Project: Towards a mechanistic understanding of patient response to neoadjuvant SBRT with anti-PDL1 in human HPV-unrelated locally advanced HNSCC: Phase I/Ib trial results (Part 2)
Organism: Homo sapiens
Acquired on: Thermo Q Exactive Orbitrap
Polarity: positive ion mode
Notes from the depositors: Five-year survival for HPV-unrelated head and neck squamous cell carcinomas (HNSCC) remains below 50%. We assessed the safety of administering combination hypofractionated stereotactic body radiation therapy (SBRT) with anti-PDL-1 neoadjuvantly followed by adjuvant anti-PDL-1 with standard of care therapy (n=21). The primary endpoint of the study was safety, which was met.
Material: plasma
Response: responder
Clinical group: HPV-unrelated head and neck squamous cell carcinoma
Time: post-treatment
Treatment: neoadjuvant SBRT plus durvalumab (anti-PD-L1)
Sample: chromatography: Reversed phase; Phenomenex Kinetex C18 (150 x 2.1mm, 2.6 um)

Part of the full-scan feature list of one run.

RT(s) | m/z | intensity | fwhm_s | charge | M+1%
36 | 320.923 | 2.2e5 | 1 | - | -
36 | 156.014 | 2.2e5 | 3 | - | -
36 | 515.859 | 2.2e5 | 2 | - | -
36 | 341.436 | 2.2e5 | 1 | - | -
36 | 211.039 | 2.2e5 | 1 | - | -
36 | 216.018 | 2.1e5 | 2 | - | -
36 | 91.504 | 1.8e5 | 2 | - | -
36 | 588.813 | 1.8e5 | 2 | - | -
36 | 175.003 | 1.6e5 | 3 | - | -
36 | 243.959 | 1.6e5 | 2 | - | -
36 | 115.028 | 1.6e5 | 3 | - | -
36 | 105.021 | 1.6e5 | 1 | - | -
36 | 292.925 | 1.6e5 | 3 | - | -
36 | 134.991 | 1.5e5 | 3 | - | -
36 | 142.071 | 1.5e5 | 2 | - | -
36 | 103.532 | 1.5e5 | 3 | - | -
36 | 236.921 | 1.5e5 | 2 | - | -
36 | 158.049 | 1.4e5 | 3 | - | -
36 | 377.913 | 1.3e5 | 2 | - | -
36 | 111.537 | 1.3e5 | 4 | - | -
36 | 68.982 | 1.2e5 | 2 | - | -
36 | 79.516 | 1.2e5 | 2 | - | -
36 | 71.530 | 1.1e5 | 3 | - | -
36 | 188.023 | 1.0e5 | 2 | - | -
36 | 109.042 | 4.6e5 | 3 | - | -
36 | 72.009 | 3.6e5 | 3 | - | -
36 | 362.886 | 3.6e5 | 2 | - | -
36 | 81.014 | 3.5e5 | 3 | - | -
36 | 111.549 | 2.8e5 | 3 | - | -
36 | 101.528 | 2.4e5 | 4 | - | -
36 | 217.049 | 2.1e5 | 1 | - | -
36 | 157.028 | 1.9e5 | 4 | - | -
36 | 80.988 | 1.8e5 | 2 | - | -
36 | 72.028 | 1.5e5 | 3 | - | -
36 | 91.528 | 1.4e5 | 4 | - | -
36 | 305.912 | 1.4e5 | 3 | - | -
36 | 88.953 | 1.3e5 | 2 | - | -
36 | 91.527 | 9.8e4 | 3 | - | -
36 | 119.995 | 9.7e4 | 2 | - | -
36 | 548.837 | 5.2e5 | 1 | - | -
36 | 532.860 | 4.4e5 | 1 | - | -
36 | 464.872 | 4.3e5 | 1 | - | -
36 | 115.087 | 2.8e5 | 3 | - | -
36 | 93.015 | 2.8e5 | 3 | - | -
36 | 300.915 | 2.7e5 | 1 | - | -
36 | 182.902 | 1.7e5 | 2 | - | -
36 | 74.975 | 1.5e5 | 2 | - | -
37 | 538.876 | 5.1e5 | 1 | - | -
37 | 261.961 | 4.1e5 | 2 | - | -
37 | 606.864 | 3.6e5 | 1 | - | -
37 | 278.893 | 3.4e5 | 2 | - | -
37 | 414.868 | 2.1e5 | 1 | - | -
37 | 113.036 | 2.0e5 | 4 | - | -
37 | 157.080 | 1.6e5 | 3 | - | -
37 | 239.031 | 1.5e5 | 1 | - | -
37 | 346.880 | 1.5e5 | 3 | - | -
37 | 307.018 | 1.3e5 | 1 | - | -
37 | 304.895 | 3.8e5 | 2 | - | -
37 | 130.492 | 3.8e5 | 3 | - | -
37 | 826.804 | 3.5e5 | 1 | - | -
37 | 674.851 | 3.3e5 | 1 | - | -
37 | 730.839 | 3.2e5 | 1 | - | -
37 | 748.855 | 2.9e5 | 2 | - | -
37 | 742.839 | 2.8e5 | 1 | - | -
37 | 292.914 | 2.7e5 | 2 | - | -
37 | 306.894 | 2.0e5 | 2 | - | -
37 | 482.855 | 1.9e5 | 1 | - | -
37 | 224.927 | 1.8e5 | 1 | - | -
37 | 154.907 | 1.4e5 | 2 | - | -
37 | 157.083 | 1.4e5 | 3 | - | -
37 | 109.979 | 1.4e5 | 2 | - | -
37 | 360.902 | 1.2e5 | 2 | - | -
37 | 268.961 | 1.1e5 | 2 | - | -
37 | 680.868 | 3.6e5 | 2 | - | -
37 | 597.873 | 3.3e5 | 2 | - | -
37 | 968.795 | 3.1e5 | 2 | - | -
37 | 816.843 | 2.5e5 | 2 | - | -
37 | 139.497 | 2.3e5 | 2 | - | -
37 | 440.870 | 2.3e5 | 2 | - | -
37 | 884.830 | 1.8e5 | 1 | - | -
37 | 372.882 | 1.7e5 | 2 | - | -
37 | 118.984 | 1.6e5 | 2 | - | -
37 | 508.857 | 1.5e5 | 2 | - | -
37 | 644.832 | 1.2e5 | 2 | - | -
38 | 767.841 | 5.1e5 | 1 | - | -
38 | 631.867 | 5.0e5 | 2 | - | -
38 | 801.835 | 4.5e5 | 1 | - | -
38 | 835.829 | 3.5e5 | 1 | - | -
38 | 869.823 | 2.6e5 | 1 | - | -
38 | 903.816 | 2.4e5 | 1 | - | -
38 | 937.809 | 2.3e5 | 1 | - | -
38 | 151.005 | 2.2e5 | 1 | - | -
38 | 700.356 | 1.7e5 | 1 | - | -
38 | 531.013 | 1.7e5 | 1 | - | -
38 | 395.038 | 1.7e5 | 2 | - | -
38 | 406.952 | 1.4e5 | 2 | - | -
38 | 673.848 | 1.2e5 | 1 | - | -
38 | 110.071 | 1.2e5 | 4 | - | -
38 | 971.804 | 1.2e5 | 1 | - | -
38 | 710.849 | 5.1e5 | 1 | - | -
